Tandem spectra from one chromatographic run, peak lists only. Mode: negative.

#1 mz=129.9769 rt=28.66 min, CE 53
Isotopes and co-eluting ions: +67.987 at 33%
strong (>30%): 61.988

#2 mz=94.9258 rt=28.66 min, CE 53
strong (>30%): 60.059 91.988 91.993 94.926

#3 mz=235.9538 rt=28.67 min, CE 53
strong (>30%): 61.988
medium (5-30%): 91.990
weak (<5%): 125.979 224.168

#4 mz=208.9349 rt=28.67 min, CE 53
strong (>30%): 52.242 60.079 67.284 98.405 115.733 127.910 161.290

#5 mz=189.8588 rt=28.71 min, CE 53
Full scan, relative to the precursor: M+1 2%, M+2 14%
strong (>30%): 61.988 143.866 161.877
medium (5-30%): 189.859

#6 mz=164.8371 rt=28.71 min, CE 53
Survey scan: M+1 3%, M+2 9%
strong (>30%): 164.837
medium (5-30%): 55.078 61.021 61.989 91.990

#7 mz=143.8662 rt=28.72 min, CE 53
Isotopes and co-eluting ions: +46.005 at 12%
strong (>30%): 50.288 59.973 65.790 91.992 125.048

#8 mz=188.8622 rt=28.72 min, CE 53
strong (>30%): 61.988
medium (5-30%): 80.008 91.990 113.895 142.870 160.881

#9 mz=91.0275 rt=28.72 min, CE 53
strong (>30%): 52.476 55.104 66.622

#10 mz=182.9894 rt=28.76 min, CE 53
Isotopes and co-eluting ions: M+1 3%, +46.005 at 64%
strong (>30%): 68.996
medium (5-30%): 112.987

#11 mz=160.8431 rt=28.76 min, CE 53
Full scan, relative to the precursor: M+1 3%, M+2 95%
strong (>30%): 160.843
weak (<5%): 51.180 52.843 73.319 88.311 91.990 94.461

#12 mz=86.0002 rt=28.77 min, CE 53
strong (>30%): 86.000
medium (5-30%): 61.599 62.355
weak (<5%): 50.152 50.508 62.012 65.590 79.274

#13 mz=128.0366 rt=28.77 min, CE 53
strong (>30%): 128.036
medium (5-30%): 50.686 67.343 72.977 75.956 79.782 91.448 121.420

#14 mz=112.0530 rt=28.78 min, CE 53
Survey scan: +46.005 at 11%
strong (>30%): 112.053
medium (5-30%): 58.065 64.899 91.989 106.012

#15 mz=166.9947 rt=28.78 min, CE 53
strong (>30%): 68.996
medium (5-30%): 56.620 58.532 68.358 91.991 101.335

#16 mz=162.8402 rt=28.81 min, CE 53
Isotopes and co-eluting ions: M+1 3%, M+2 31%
strong (>30%): 61.988 162.840
weak (<5%): 91.990

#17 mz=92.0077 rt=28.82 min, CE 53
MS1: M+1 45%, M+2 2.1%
strong (>30%): 53.957 57.609 63.514 65.349 71.208 81.415

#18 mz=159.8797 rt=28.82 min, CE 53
strong (>30%): 61.988 141.869 159.880
medium (5-30%): 65.072 122.040

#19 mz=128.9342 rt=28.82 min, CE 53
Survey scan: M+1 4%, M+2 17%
strong (>30%): 84.944
medium (5-30%): 60.888 91.993

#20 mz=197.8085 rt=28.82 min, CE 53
strong (>30%): 61.988 162.840
medium (5-30%): 64.911 68.996 92.073 127.077 160.844 163.047 197.809

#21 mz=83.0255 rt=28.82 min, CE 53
strong (>30%): 83.026
medium (5-30%): 56.073 62.838 81.411

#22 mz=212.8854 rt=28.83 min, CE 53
strong (>30%): 61.988 120.900
medium (5-30%): 53.900 130.068 184.904

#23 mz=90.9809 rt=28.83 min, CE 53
strong (>30%): 76.068 82.686

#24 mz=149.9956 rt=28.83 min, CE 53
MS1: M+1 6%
strong (>30%): 61.413 71.796 87.547 91.990 92.661 96.833 117.747

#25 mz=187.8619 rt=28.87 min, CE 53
strong (>30%): 61.988 141.869 159.880
medium (5-30%): 187.861

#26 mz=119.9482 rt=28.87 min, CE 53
strong (>30%): 61.988

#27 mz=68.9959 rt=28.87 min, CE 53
strong (>30%): 58.002 61.200

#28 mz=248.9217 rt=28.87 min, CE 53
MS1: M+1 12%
strong (>30%): 61.989 99.927
medium (5-30%): 115.922 130.836 182.125 185.083

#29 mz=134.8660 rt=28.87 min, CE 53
strong (>30%): 92.026 134.867
medium (5-30%): 65.015 69.939

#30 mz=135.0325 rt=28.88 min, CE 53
strong (>30%): 65.015 92.026 135.033
medium (5-30%): 66.010 91.990

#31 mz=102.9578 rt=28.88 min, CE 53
strong (>30%): 60.275 61.988 63.477

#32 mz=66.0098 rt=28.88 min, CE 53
strong (>30%): 66.010
weak (<5%): 56.680 60.509 61.967

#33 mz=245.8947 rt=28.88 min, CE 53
strong (>30%): 61.988

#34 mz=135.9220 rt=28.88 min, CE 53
strong (>30%): 61.988
medium (5-30%): 91.993 98.093 116.995

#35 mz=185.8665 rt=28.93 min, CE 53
strong (>30%): 61.988 139.874 157.885
medium (5-30%): 91.991 108.929 109.086 109.950 119.016 147.961 185.867

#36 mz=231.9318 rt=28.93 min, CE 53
strong (>30%): 61.988
medium (5-30%): 99.927 146.968

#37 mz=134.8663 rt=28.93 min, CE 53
strong (>30%): 65.015 92.027 134.867
medium (5-30%): 91.992 105.921

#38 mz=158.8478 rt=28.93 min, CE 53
strong (>30%): 68.996 91.991 115.089 158.848

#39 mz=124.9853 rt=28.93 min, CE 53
strong (>30%): 61.988
weak (<5%): 60.493 70.316 84.873 91.990 106.575 112.496

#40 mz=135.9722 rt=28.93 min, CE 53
strong (>30%): 61.988
medium (5-30%): 120.949 135.972

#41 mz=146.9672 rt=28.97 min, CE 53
strong (>30%): 61.988

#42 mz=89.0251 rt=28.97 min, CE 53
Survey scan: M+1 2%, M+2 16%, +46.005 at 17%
strong (>30%): 89.025
medium (5-30%): 60.674

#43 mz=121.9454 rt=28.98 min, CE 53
strong (>30%): 61.988

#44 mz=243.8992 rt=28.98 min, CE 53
strong (>30%): 61.988
medium (5-30%): 91.990 243.899
weak (<5%): 89.927

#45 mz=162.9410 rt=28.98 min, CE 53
strong (>30%): 61.988
medium (5-30%): 91.992
weak (<5%): 61.094 72.327 72.331 101.240

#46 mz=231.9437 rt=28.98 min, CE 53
strong (>30%): 61.988
medium (5-30%): 99.927
weak (<5%): 146.968

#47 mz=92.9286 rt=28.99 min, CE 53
strong (>30%): 64.007 65.015 65.999 92.929
medium (5-30%): 61.968

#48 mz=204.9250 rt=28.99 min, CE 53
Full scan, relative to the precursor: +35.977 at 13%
strong (>30%): 61.988
medium (5-30%): 91.992 119.949
weak (<5%): 57.246 58.765 116.353 128.745 135.770

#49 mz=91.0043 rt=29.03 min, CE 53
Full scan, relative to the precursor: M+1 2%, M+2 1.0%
strong (>30%): 51.159 63.207 74.610 78.904

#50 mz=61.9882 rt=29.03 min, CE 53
strong (>30%): 61.988

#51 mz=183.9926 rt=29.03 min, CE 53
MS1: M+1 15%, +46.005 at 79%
strong (>30%): 68.996 69.999
medium (5-30%): 57.976 112.987 113.990

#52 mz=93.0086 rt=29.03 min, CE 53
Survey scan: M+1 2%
strong (>30%): 65.014 65.999 93.010

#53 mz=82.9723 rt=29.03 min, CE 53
strong (>30%): 50.244 52.183 52.959 59.280 73.669 74.779

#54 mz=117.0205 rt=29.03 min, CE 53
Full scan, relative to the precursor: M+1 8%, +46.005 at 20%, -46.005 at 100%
strong (>30%): 73.030 91.990 99.927

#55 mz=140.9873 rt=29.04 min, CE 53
strong (>30%): 61.893 81.942 91.989 91.993

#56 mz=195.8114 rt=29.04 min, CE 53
strong (>30%): 61.988 91.994 160.844 195.813
medium (5-30%): 108.976

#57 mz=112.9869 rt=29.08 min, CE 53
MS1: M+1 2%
strong (>30%): 68.996
weak (<5%): 112.987

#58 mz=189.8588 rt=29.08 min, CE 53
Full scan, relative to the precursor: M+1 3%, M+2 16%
strong (>30%): 61.988 143.867 161.877
medium (5-30%): 189.859

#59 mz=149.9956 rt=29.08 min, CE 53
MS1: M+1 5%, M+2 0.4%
strong (>30%): 91.990 106.006 149.996
medium (5-30%): 87.073

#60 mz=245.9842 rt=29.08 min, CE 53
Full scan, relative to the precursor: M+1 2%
strong (>30%): 61.988

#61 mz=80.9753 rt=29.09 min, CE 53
strong (>30%): 56.722 56.750 65.279 74.653

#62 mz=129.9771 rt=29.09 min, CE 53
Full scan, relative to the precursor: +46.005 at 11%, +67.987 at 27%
strong (>30%): 61.988
weak (<5%): 76.006 119.869 119.971 125.026

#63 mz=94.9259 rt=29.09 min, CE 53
strong (>30%): 51.642 52.358 53.124 56.861 70.315 86.715 91.993 94.926

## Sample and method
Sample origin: Mus musculus
MS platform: Thermo Q Exactive Orbitrap
Time: 4 h after injection
Dose: 3 µg per mouse
Treatment: intracerebroventricular leptin
Material: duodenum intestinal content
Sample: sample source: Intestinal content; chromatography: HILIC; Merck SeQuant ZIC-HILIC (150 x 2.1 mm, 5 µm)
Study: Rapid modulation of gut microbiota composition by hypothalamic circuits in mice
